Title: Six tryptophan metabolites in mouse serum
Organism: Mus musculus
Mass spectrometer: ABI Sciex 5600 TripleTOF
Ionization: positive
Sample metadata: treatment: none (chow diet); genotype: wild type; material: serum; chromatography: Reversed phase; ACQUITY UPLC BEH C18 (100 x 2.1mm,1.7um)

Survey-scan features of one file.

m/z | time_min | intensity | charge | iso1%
538.249 | 12.99 | 1.2e3 | 1 | 43
479.280 | 12.99 | 1.0e3 | - | -
282.116 | 12.99 | 1.0e3 | 2 | 38
265.178 | 12.99 | 9.1e2 | - | -
417.334 | 12.99 | 8.6e2 | - | -
534.316 | 12.99 | 8.1e2 | - | -
558.215 | 12.99 | 7.2e2 | 1 | 50
225.184 | 12.99 | 4.7e2 | - | -
532.344 | 12.99 | 4.1e2 | - | -
352.289 | 12.99 | 3.3e2 | - | -
295.188 | 13.04 | 1.1e3 | - | -
555.292 | 13.04 | 8.8e2 | - | -
504.313 | 13.04 | 6.2e2 | - | -
528.659 | 13.04 | 4.3e2 | - | -
653.324 | 13.08 | 1.1e3 | - | -
588.363 | 13.12 | 2.0e3 | - | -
337.233 | 13.12 | 2.0e3 | - | -
393.257 | 13.12 | 2.9e2 | - | -
531.842 | 13.17 | 5.3e2 | - | -
695.450 | 13.21 | 1.2e3 | - | -
690.492 | 13.21 | 1.1e3 | - | -
325.197 | 13.21 | 1.0e3 | - | -
279.195 | 13.21 | 1.0e3 | - | -
397.256 | 13.21 | 8.6e2 | - | -
611.300 | 13.21 | 6.5e2 | - | -
734.521 | 13.21 | 6.4e2 | - | -
371.356 | 13.21 | 6.0e2 | - | -
628.404 | 13.21 | 5.6e2 | - | -
321.203 | 13.21 | 4.7e2 | - | -
489.301 | 13.25 | 1.7e3 | - | -
651.425 | 13.25 | 1.4e3 | - | -
539.296 | 13.25 | 5.6e2 | - | -
291.195 | 13.25 | 4.7e2 | - | -
679.431 | 13.25 | 3.4e2 | - | -
83.996 | 13.30 | 8.1e2 | - | -
564.346 | 13.30 | 6.6e2 | - | -
583.878 | 13.30 | 6.0e2 | - | -
563.374 | 13.34 | 1.8e3 | - | -
517.840 | 13.34 | 1.4e3 | - | -
586.355 | 13.34 | 1.0e3 | - | -
722.970 | 13.34 | 6.1e2 | - | -
701.554 | 13.38 | 2.2e3 | - | -
495.828 | 13.38 | 1.7e3 | - | -
703.430 | 13.38 | 1.6e3 | - | -
498.303 | 13.38 | 1.4e3 | - | -
454.283 | 13.38 | 1.2e3 | - | -
775.572 | 13.38 | 1.1e3 | - | -
455.314 | 13.38 | 1.1e3 | - | -
590.317 | 13.38 | 9.9e2 | - | -
122.095 | 13.38 | 8.6e2 | - | -
494.358 | 13.38 | 7.8e2 | - | -
487.314 | 13.43 | 2.2e3 | - | -
598.250 | 13.43 | 1.7e3 | - | -
356.292 | 13.43 | 1.4e3 | - | -
847.553 | 13.43 | 1.3e3 | - | -
293.209 | 13.43 | 1.2e3 | - | -
793.549 | 13.43 | 1.0e3 | - | -
612.903 | 13.43 | 1.0e3 | - | -
637.393 | 13.47 | 1.9e3 | - | -
471.305 | 13.47 | 1.5e3 | - | -
752.508 | 13.51 | 2.0e3 | - | -
524.365 | 13.51 | 2.0e3 | - | -
704.509 | 13.51 | 2.0e3 | - | -
538.351 | 13.51 | 1.4e3 | - | -
822.555 | 13.51 | 1.3e3 | - | -
782.557 | 13.56 | 2.1e3 | - | -
527.356 | 13.56 | 2.0e3 | - | -
803.529 | 13.56 | 1.5e3 | - | -
352.792 | 13.56 | 1.2e3 | - | -
124.963 | 13.56 | 9.8e2 | - | -
934.524 | 13.60 | 1.9e3 | - | -
385.344 | 13.60 | 1.7e3 | - | -
814.549 | 13.60 | 1.6e3 | - | -
828.543 | 13.60 | 1.4e3 | - | -
708.460 | 13.60 | 1.3e3 | - | -
641.919 | 13.69 | 2.1e3 | - | -
611.394 | 13.69 | 2.1e3 | - | -
894.630 | 13.69 | 2.0e3 | - | -
899.583 | 13.73 | 2.2e3 | - | -
730.588 | 13.73 | 1.8e3 | - | -
580.359 | 13.73 | 1.5e3 | - | -
623.435 | 13.86 | 2.2e3 | - | -
319.159 | 13.86 | 1.7e3 | - | -
812.539 | 13.99 | 2.1e3 | - | -
290.629 | 13.99 | 1.6e3 | - | -
743.987 | 14.03 | 2.2e3 | - | -
541.876 | 14.03 | 1.4e3 | - | -
735.471 | 14.03 | 1.3e3 | - | -
519.359 | 14.16 | 2.1e3 | - | -
734.491 | 14.16 | 1.9e3 | - | -
564.434 | 14.16 | 1.5e3 | - | -
527.874 | 14.16 | 1.5e3 | - | -
527.290 | 14.16 | 9.9e2 | - | -
814.555 | 14.20 | 2.2e3 | - | -
783.398 | 14.20 | 2.1e3 | - | -
607.419 | 14.20 | 2.1e3 | - | -
625.411 | 14.25 | 1.7e3 | - | -
535.296 | 14.29 | 1.9e3 | - | -
611.908 | 14.46 | 1.7e3 | - | -
674.469 | 14.55 | 1.2e3 | - | -
533.339 | 14.59 | 2.0e3 | - | -
839.560 | 14.59 | 1.7e3 | - | -
706.469 | 14.63 | 1.5e3 | - | -
632.416 | 14.68 | 2.0e3 | - | -
769.525 | 14.68 | 1.8e3 | - | -
511.309 | 14.68 | 1.7e3 | - | -
449.290 | 14.68 | 1.1e3 | - | -
599.408 | 14.68 | 1.1e3 | - | -
758.998 | 14.68 | 9.0e2 | - | -
380.751 | 14.68 | 8.5e2 | - | -
855.542 | 14.72 | 2.0e3 | - | -
755.529 | 14.72 | 1.7e3 | - | -
515.347 | 14.72 | 1.5e3 | - | -
729.583 | 14.72 | 1.4e3 | - | -
735.993 | 14.76 | 2.0e3 | - | -
610.403 | 14.76 | 1.5e3 | - | -
758.000 | 14.76 | 9.5e2 | - | -
713.977 | 14.81 | 1.8e3 | 2 | 115
809.527 | 14.81 | 1.6e3 | - | -
621.897 | 14.81 | 1.3e3 | - | -
824.558 | 14.81 | 1.1e3 | - | -
596.906 | 14.85 | 1.9e3 | - | -
770.520 | 14.85 | 1.6e3 | 2 | 82
588.392 | 14.85 | 1.5e3 | 2 | 76
789.655 | 14.85 | 1.4e3 | - | -
705.455 | 14.85 | 1.3e3 | - | -
691.965 | 14.89 | 1.7e3 | 2 | 100
736.488 | 14.89 | 1.4e3 | - | -
833.528 | 14.89 | 8.4e2 | - | -
866.562 | 14.94 | 1.4e3 | - | -
800.525 | 14.94 | 1.3e3 | - | -
941.629 | 14.98 | 1.6e3 | - | -
574.891 | 14.98 | 1.4e3 | - | -
865.562 | 14.98 | 1.3e3 | - | -
566.379 | 14.98 | 9.9e2 | - | -
676.417 | 14.98 | 8.5e2 | - | -
694.945 | 15.02 | 1.7e3 | - | -
822.550 | 15.07 | 2.1e3 | - | -
787.020 | 15.07 | 2.0e3 | - | -
796.537 | 15.07 | 1.8e3 | - | -
871.536 | 15.07 | 1.7e3 | - | -
542.318 | 15.07 | 1.7e3 | - | -
857.585 | 15.07 | 1.5e3 | - | -
839.557 | 15.07 | 1.5e3 | - | -
762.536 | 15.07 | 1.5e3 | - | -
649.418 | 15.07 | 1.3e3 | - | -
765.014 | 15.07 | 1.1e3 | - | -
683.449 | 15.07 | 1.0e3 | - | -
391.283 | 15.07 | 1.0e3 | - | -
860.516 | 15.07 | 1.0e3 | - | -
321.238 | 15.07 | 9.2e2 | - | -
717.446 | 15.07 | 7.6e2 | - | -
733.589 | 15.11 | 2.1e3 | - | -
213.185 | 15.11 | 2.1e3 | - | -
811.521 | 15.11 | 2.0e3 | - | -
818.507 | 15.11 | 1.9e3 | - | -
734.588 | 15.11 | 1.7e3 | - | -
851.531 | 15.11 | 1.4e3 | - | -
171.137 | 15.11 | 1.3e3 | - | -
810.751 | 15.11 | 1.2e3 | - | -
664.426 | 15.11 | 1.1e3 | - | -
185.152 | 15.11 | 9.7e2 | - | -
881.565 | 15.15 | 1.8e3 | - | -
865.513 | 15.15 | 1.8e3 | - | -
647.936 | 15.15 | 1.8e3 | - | -
794.530 | 15.15 | 1.8e3 | - | -
661.523 | 15.15 | 1.7e3 | - | -
577.511 | 15.15 | 1.7e3 | - | -
565.512 | 15.15 | 1.4e3 | - | -
803.598 | 15.15 | 1.4e3 | - | -
838.554 | 15.15 | 1.3e3 | - | -
764.549 | 15.15 | 1.2e3 | - | -
752.518 | 15.15 | 1.2e3 | - | -
494.321 | 15.15 | 1.0e3 | - | -
694.433 | 15.15 | 9.4e2 | - | -
672.429 | 15.20 | 2.1e3 | - | -
509.276 | 15.20 | 1.8e3 | - | -
779.063 | 15.20 | 1.8e3 | - | -
324.289 | 15.20 | 1.4e3 | - | -
872.550 | 15.20 | 1.3e3 | - | -
839.636 | 15.20 | 7.9e2 | - | -
821.534 | 15.24 | 1.5e3 | - | -
827.599 | 15.24 | 1.4e3 | - | -
745.582 | 15.24 | 1.4e3 | - | -
622.410 | 15.24 | 1.3e3 | - | -
820.543 | 15.24 | 1.2e3 | - | -
617.416 | 15.28 | 1.8e3 | - | -
782.177 | 15.28 | 1.6e3 | - | -
815.551 | 15.28 | 1.3e3 | - | -
770.521 | 15.33 | 1.1e3 | - | -
319.160 | 15.33 | 1.0e3 | - | -
625.926 | 15.37 | 1.4e3 | - | -
723.460 | 15.37 | 9.9e2 | - | -
402.267 | 15.37 | 5.7e2 | - | -
676.420 | 15.41 | 1.1e3 | - | -
678.426 | 15.45 | 1.7e3 | - | -
665.431 | 15.45 | 9.4e2 | - | -
668.443 | 15.45 | 9.4e2 | - | -
359.151 | 15.50 | 2.1e3 | - | -
874.578 | 15.50 | 2.1e3 | - | -
